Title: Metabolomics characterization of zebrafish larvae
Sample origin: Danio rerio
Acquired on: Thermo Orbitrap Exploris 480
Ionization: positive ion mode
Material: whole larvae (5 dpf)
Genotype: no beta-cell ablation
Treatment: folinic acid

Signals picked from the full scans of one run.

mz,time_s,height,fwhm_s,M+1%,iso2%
340.212,138,9.4e4,6,-,-
315.196,138,8.0e4,7,-,-
295.190,139,6.9e5,12,19,-
415.212,139,6.3e5,5,23,-
277.180,139,5.1e5,5,-,-
250.180,139,4.9e5,5,-,-
294.206,139,4.9e5,6,-,-
311.179,139,4.7e5,3,-,-
313.201,139,4.2e5,6,-,-
297.243,139,4.1e5,7,-,-
267.159,139,3.9e5,10,-,-
432.236,139,3.3e5,5,28,-
269.175,139,3.1e5,9,-,-
221.117,139,2.8e5,9,-,-
222.103,139,2.7e5,5,-,-
279.196,139,2.6e5,10,-,-
354.285,139,2.6e5,9,-,-
253.144,139,2.6e5,11,-,-
299.185,139,2.6e5,8,-,-
300.180,139,2.0e5,9,-,-
345.185,139,1.9e5,7,-,-
226.147,139,1.9e5,6,-,-
241.180,139,1.9e5,7,-,-
297.082,139,1.8e5,11,-,-
279.159,139,1.8e5,12,-,-
294.137,139,1.7e5,5,-,-
257.058,139,1.7e5,5,-,-
321.242,139,1.4e5,5,-,-
297.170,139,1.4e5,15,-,-
452.322,139,1.4e5,7,-,-
502.338,139,1.4e5,5,-,-
317.026,139,1.3e5,5,-,-
298.201,139,1.3e5,10,-,-
399.251,139,1.3e5,6,-,-
223.169,139,1.2e5,11,-,-
326.232,139,1.1e5,10,-,-
283.227,139,1.0e5,9,-,-
301.216,139,1.0e5,7,-,-
309.170,139,1.0e5,14,-,-
159.117,139,1.0e5,12,-,-
321.206,139,9.9e4,7,-,-
370.258,139,9.8e4,3,-,-
161.096,139,9.7e4,6,-,-
291.159,139,9.6e4,5,-,-
233.154,139,8.9e4,12,-,-
313.159,139,8.9e4,5,-,-
263.201,139,8.6e4,10,-,-
356.243,139,8.2e4,10,-,-
149.023,139,7.7e4,5,-,-
776.655,139,7.1e5,11,-,-
584.605,139,6.4e5,10,-,-
344.243,139,4.7e5,12,21,-
372.128,139,4.7e5,8,22,-
253.180,139,4.0e5,9,-,-
302.150,139,3.0e5,5,-,-
291.195,139,2.9e5,7,-,-
288.217,139,2.8e5,7,-,-
249.185,139,2.6e5,8,-,-
187.126,139,2.6e5,9,-,-
239.082,139,2.5e5,5,-,-
158.154,139,2.5e5,3,-,-
251.164,139,2.3e5,14,-,-
165.078,139,2.3e5,6,-,-
277.216,139,2.3e5,15,-,-
334.053,139,2.2e5,7,-,-
312.182,139,2.1e5,4,-,-
237.149,139,2.0e5,12,-,-
293.211,139,2.0e5,11,-,-
307.190,139,1.9e5,10,-,-
510.249,139,1.9e5,3,-,-
251.201,139,1.8e5,16,-,-
330.228,139,1.7e5,12,-,-
228.159,139,1.6e5,9,-,-
232.137,139,1.6e5,7,-,-
330.181,139,1.6e5,4,-,-
323.185,139,1.5e5,12,-,-
270.170,139,1.5e5,7,-,-
286.201,139,1.4e5,7,-,-
759.629,139,1.4e5,9,-,-
304.175,139,1.4e5,16,-,-
366.300,139,1.4e5,7,-,-
283.154,139,1.4e5,17,-,-
181.122,139,1.4e5,16,-,-
178.035,139,1.3e5,3,-,-
286.238,139,1.2e5,14,-,-
251.128,139,1.1e5,13,-,-
265.216,139,1.1e5,13,-,-
281.139,139,1.1e5,10,-,-
284.186,139,1.1e5,11,-,-
163.112,139,1.1e5,13,-,-
308.207,139,9.8e4,5,-,-
337.237,139,8.8e4,8,-,-
325.237,139,8.5e4,14,-,-
315.253,139,8.3e4,3,-,-
294.228,140,6.2e5,6,-,-
404.220,140,6.0e5,5,21,-
270.243,140,6.0e5,7,17,-
255.159,140,5.5e5,7,-,-
339.253,140,4.0e5,9,-,-
256.227,140,3.9e5,7,21,-
281.175,140,3.9e5,12,-,-
426.306,140,3.6e5,7,-,-
271.190,140,3.6e5,9,-,-
97.835,140,3.3e5,3,-,-
272.186,140,2.9e5,7,-,-
277.201,140,2.9e5,7,-,-
310.238,140,2.9e5,8,-,-
237.185,140,2.2e5,10,-,-
295.246,140,2.0e5,8,-,-
432.253,140,2.0e5,5,-,-
258.206,140,1.9e5,7,-,-
235.169,140,1.8e5,11,-,-
269.201,140,1.8e5,7,-,-
327.134,140,1.8e5,7,-,-
212.118,140,1.5e5,7,-,-
249.149,140,1.5e5,14,-,-
292.227,140,1.4e5,9,-,-
319.227,140,1.4e5,8,-,-
331.131,140,1.4e5,5,-,-
265.144,140,1.3e5,11,-,-
239.201,140,1.2e5,8,-,-
332.280,140,1.2e5,7,-,-
221.190,140,1.1e5,12,-,-
339.217,140,1.1e5,9,-,-
308.222,140,1.1e5,7,-,-
314.232,140,1.0e5,7,-,-
181.073,140,1.0e5,3,-,-
382.244,140,1.0e5,4,-,-
330.191,140,9.8e4,11,-,-
838.632,140,9.5e4,33,-,-
203.179,140,9.4e4,5,-,-
332.171,140,9.3e4,3,-,-
207.174,140,8.4e4,9,-,-
149.132,140,7.9e4,5,-,-
271.101,141,4.8e5,6,-,-
242.211,141,4.4e5,7,-,-
370.122,141,2.4e5,5,-,-
341.316,141,2.0e5,8,-,-
351.238,141,1.7e5,5,-,-
97.947,141,1.5e5,7,-,-
251.237,141,1.2e5,7,-,-
229.180,141,1.1e5,6,-,-
282.243,141,1.1e5,5,-,-
418.236,141,9.9e4,4,-,-
324.275,141,9.0e4,5,-,-
270.206,141,7.8e4,10,-,-
546.364,141,1.3e5,4,-,-
695.504,141,8.9e4,7,-,-
219.174,141,8.8e4,10,-,-
854.496,142,7.5e5,7,53,-
368.264,142,6.4e5,6,23,-
294.264,142,4.0e5,7,-,-
175.148,142,2.9e5,7,-,-
193.122,142,2.2e5,10,-,-
368.316,142,1.9e5,9,-,-
240.196,142,1.7e5,7,-,-
261.221,142,1.7e5,10,-,-
427.307,142,1.3e5,7,-,-
314.196,142,1.2e5,10,-,-
307.248,142,1.1e5,7,-,-
758.626,142,9.9e4,9,-,-
852.519,142,9.6e4,5,-,-
191.179,142,9.2e4,5,-,-
252.232,142,8.8e4,5,-,-
183.078,143,7.0e5,4,-,-
330.058,143,5.3e5,5,-,-
253.155,143,5.1e5,7,-,-
211.169,143,4.8e5,7,-,-
775.652,143,4.6e5,11,-,-
312.253,143,4.2e5,9,-,-
193.159,143,3.9e5,7,-,-
173.154,143,3.8e5,6,-,-
583.602,143,3.7e5,10,-,-
278.248,143,3.6e5,9,19,-
308.280,143,3.3e5,8,-,-
291.253,143,2.7e5,7,-,-
246.170,143,2.7e5,7,-,-
332.234,143,2.6e5,8,-,-
774.649,143,2.5e5,12,-,-
254.175,143,2.4e5,8,-,-
179.143,143,2.2e5,7,-,-
239.128,143,2.2e5,9,-,-
197.154,143,2.0e5,7,-,-
169.086,143,1.9e5,17,-,-
352.306,143,1.9e5,7,-,-
195.138,143,1.8e5,16,-,-
738.507,143,1.8e5,12,47,-
582.599,143,1.8e5,10,-,-
239.139,143,1.8e5,5,-,-
292.121,143,1.8e5,6,-,-
244.191,143,1.7e5,7,-,-
271.154,143,1.6e5,8,-,-
221.154,143,1.6e5,13,-,-
682.541,143,1.6e5,41,-,-
123.080,143,1.6e5,11,-,-
804.680,143,1.5e5,12,-,-
167.107,143,1.5e5,15,-,-
370.332,143,1.4e5,7,-,-
262.165,143,1.3e5,11,-,-
338.163,143,1.3e5,5,-,-
223.064,143,1.2e5,14,-,-
165.127,143,1.2e5,16,-,-
235.133,143,1.1e5,12,-,-
341.196,143,1.1e5,14,-,-
338.290,143,1.1e5,5,-,-
316.175,143,1.1e5,12,-,-
343.332,143,1.1e5,7,-,-
95.086,143,1.0e5,19,-,-
177.127,143,1.0e5,14,-,-
195.101,143,1.0e5,10,-,-
156.138,143,1.0e5,8,-,-
318.240,143,1.0e5,7,-,-
612.628,143,9.8e4,7,-,-
803.676,143,8.9e4,12,-,-
327.301,143,8.5e4,3,-,-
273.254,143,8.4e4,3,-,-
115.112,143,8.4e4,3,-,-
192.138,143,8.1e4,5,-,-
281.247,143,8.0e4,9,-,-
438.342,143,8.0e4,4,-,-
334.233,143,7.9e4,7,-,-
226.180,143,3.4e5,8,-,-
212.165,143,2.8e5,6,-,-
230.175,143,2.6e5,6,-,-
324.290,143,2.5e5,8,-,-
269.211,143,2.4e5,16,-,-
302.196,143,2.4e5,14,-,-
263.237,143,2.3e5,9,-,-
293.196,143,2.3e5,5,-,-
277.237,143,2.3e5,7,-,-
257.175,143,2.2e5,11,-,-
396.332,143,2.1e5,6,-,-
255.123,143,2.1e5,10,-,-
279.093,143,2.0e5,13,-,-
310.222,143,1.9e5,5,-,-
266.197,143,1.7e5,5,-,-
290.196,143,1.7e5,8,-,-
314.269,143,1.6e5,10,-,-
241.143,143,1.6e5,26,-,-
332.207,143,1.6e5,13,-,-
161.132,143,1.5e5,10,-,-
339.301,143,1.5e5,3,-,-
213.112,143,1.4e5,13,-,-
590.390,143,1.3e5,3,-,-
276.232,143,1.2e5,5,-,-
153.091,143,1.2e5,14,-,-
370.295,143,1.2e5,10,-,-
522.249,143,1.1e5,5,-,-
320.207,143,1.1e5,5,-,-
773.646,143,1.1e5,10,-,-
285.170,143,1.1e5,17,-,-
335.102,143,1.0e5,4,-,-
310.168,143,1.0e5,10,-,-
351.216,143,9.9e4,16,-,-
371.101,143,9.8e4,8,-,-
227.201,143,9.8e4,7,-,-
257.138,143,9.8e4,8,-,-
268.191,143,9.7e4,7,-,-
252.109,143,9.3e4,9,-,-
143.107,143,9.2e4,5,-,-
480.157,143,9.1e4,6,-,-
121.101,143,8.8e4,4,-,-
219.138,143,8.6e4,10,-,-
386.254,143,8.5e4,7,-,-
182.081,143,8.4e4,15,-,-
414.321,143,8.0e4,6,-,-
372.238,143,7.9e4,7,-,-
98.060,143,7.8e4,5,-,-
171.101,143,7.7e4,5,-,-
215.164,143,7.7e4,3,-,-
266.212,143,7.6e4,10,-,-
301.119,144,2.3e5,5,-,-
350.305,144,2.1e5,10,-,-
179.064,144,1.8e5,8,-,-
382.280,144,1.6e5,6,-,-
383.279,144,1.4e5,8,-,-
179.107,144,1.3e5,18,-,-
482.369,144,9.6e4,7,-,-
295.154,144,9.6e4,12,-,-
233.226,144,9.3e4,6,-,-
173.165,144,9.1e4,6,-,-
366.195,144,8.9e4,5,-,-
463.131,144,8.7e4,6,-,-
239.164,145,4.7e5,8,-,-
440.358,145,2.8e5,7,25,-
269.138,145,2.7e5,9,-,-
637.306,145,2.1e5,7,38,-
409.133,145,2.1e5,5,-,-
286.165,145,1.8e5,7,-,-
183.138,145,1.6e5,10,-,-
422.130,145,1.6e5,4,-,-
284.222,145,1.5e5,8,-,-
500.379,145,1.4e5,7,-,-
335.280,145,1.3e5,6,-,-
220.097,145,1.2e5,4,-,-
197.117,145,1.2e5,20,-,-
304.212,145,1.0e5,9,-,-
570.422,145,9.5e4,5,-,-
526.395,145,9.4e4,7,-,-
184.133,145,9.1e4,6,-,-
326.305,145,8.4e4,7,-,-
373.140,145,7.9e4,4,-,-
420.278,145,7.7e4,4,-,-
272.149,145,4.3e5,9,-,-
654.332,145,4.1e5,7,34,-
278.142,145,3.2e5,5,-,-
216.159,145,3.1e5,5,-,-
484.384,145,3.0e5,7,31,-
254.248,145,2.6e5,7,-,-
832.512,145,2.4e5,7,45,-
260.149,145,2.1e5,5,-,-
288.181,145,1.9e5,8,-,-
356.073,145,1.8e5,5,-,-
243.159,145,1.8e5,8,-,-
318.191,145,1.7e5,14,-,-
244.155,145,1.6e5,11,-,-
534.391,145,1.3e5,7,-,-
207.138,145,1.2e5,16,-,-
428.231,145,1.2e5,7,-,-
244.227,145,1.2e5,5,-,-
308.153,145,9.9e4,5,-,-
230.139,145,9.7e4,8,-,-
256.191,145,8.8e4,11,-,-
202.107,145,8.4e4,3,-,-
296.152,145,8.3e4,10,-,-
225.138,146,3.1e5,9,-,-
528.411,146,2.9e5,7,-,-
242.175,146,1.9e5,7,-,-
97.065,146,1.6e5,13,-,-
260.186,146,1.3e5,8,-,-
169.122,146,1.3e5,14,-,-
305.269,146,1.0e5,5,-,-
430.279,146,7.9e4,3,-,-
240.159,146,7.8e4,4,-,-
316.212,147,3.8e5,11,-,-
324.238,147,2.7e5,7,-,-
292.158,147,2.6e5,5,-,-
572.437,147,2.3e5,7,37,-
616.463,147,2.0e5,8,38,-
322.295,147,1.5e5,7,-,-
198.149,147,1.3e5,10,-,-
267.186,147,1.0e5,9,-,-
230.048,147,1.0e5,3,-,-
213.148,147,9.8e4,18,-,-
319.194,147,9.4e4,6,-,-
230.211,147,6.1e5,6,13,-
660.490,147,1.2e5,9,-,-
796.543,148,5.5e5,7,43,-
359.236,148,4.9e5,7,28,-
202.144,148,4.3e5,5,-,-
840.568,148,3.4e5,7,39,-
313.085,148,2.9e5,5,-,-
442.338,148,2.6e5,5,-,-
208.170,148,2.4e5,6,-,-
446.095,148,2.3e5,5,-,-
317.113,148,2.1e5,4,-,-
620.365,148,1.6e5,5,-,-
170.118,148,1.2e5,7,-,-
264.196,148,1.2e5,8,-,-
344.134,148,1.0e5,5,-,-
397.379,148,1.0e5,7,-,-
151.112,148,9.5e4,7,-,-
764.552,148,9.2e4,35,-,-
374.303,148,8.1e4,5,-,-
290.160,149,3.3e5,7,-,-
451.314,149,2.9e5,7,51,-
782.497,149,2.8e5,6,47,-
263.164,149,2.1e5,13,-,-
335.294,149,2.1e5,9,31,-
304.081,149,1.8e5,3,-,-
223.133,149,1.8e5,18,-,-
272.222,149,1.7e5,5,-,-
517.331,149,1.6e5,4,-,-
884.594,149,1.4e5,7,56,-
180.102,149,1.3e5,7,-,-
540.260,149,1.0e5,4,-,-
474.306,149,1.0e5,7,-,-
704.516,149,9.5e4,7,-,-
303.073,149,2.4e5,7,-,-
229.143,149,1.5e5,6,-,-
293.150,149,1.4e5,6,-,-
285.080,149,1.3e5,3,-,-
77.037,149,1.1e5,5,-,-
340.233,149,7.9e4,11,-,-
898.544,150,6.1e5,5,49,-
77.039,150,3.8e5,5,-,-
367.269,150,3.0e5,6,-,-
473.327,150,2.6e5,7,58,-
621.488,150,2.4e5,5,57,-
791.675,150,2.1e5,10,-,-
336.311,150,2.1e5,8,-,-
424.364,150,2.0e5,8,-,-
366.003,150,1.8e5,7,-,-
832.585,150,1.7e5,4,40,-
254.212,150,1.5e5,6,-,-
319.284,150,1.4e5,7,-,-
285.254,150,1.3e5,5,-,-
152.041,150,1.3e5,3,-,-
482.405,150,1.2e5,9,-,-
390.313,150,1.1e5,8,-,-
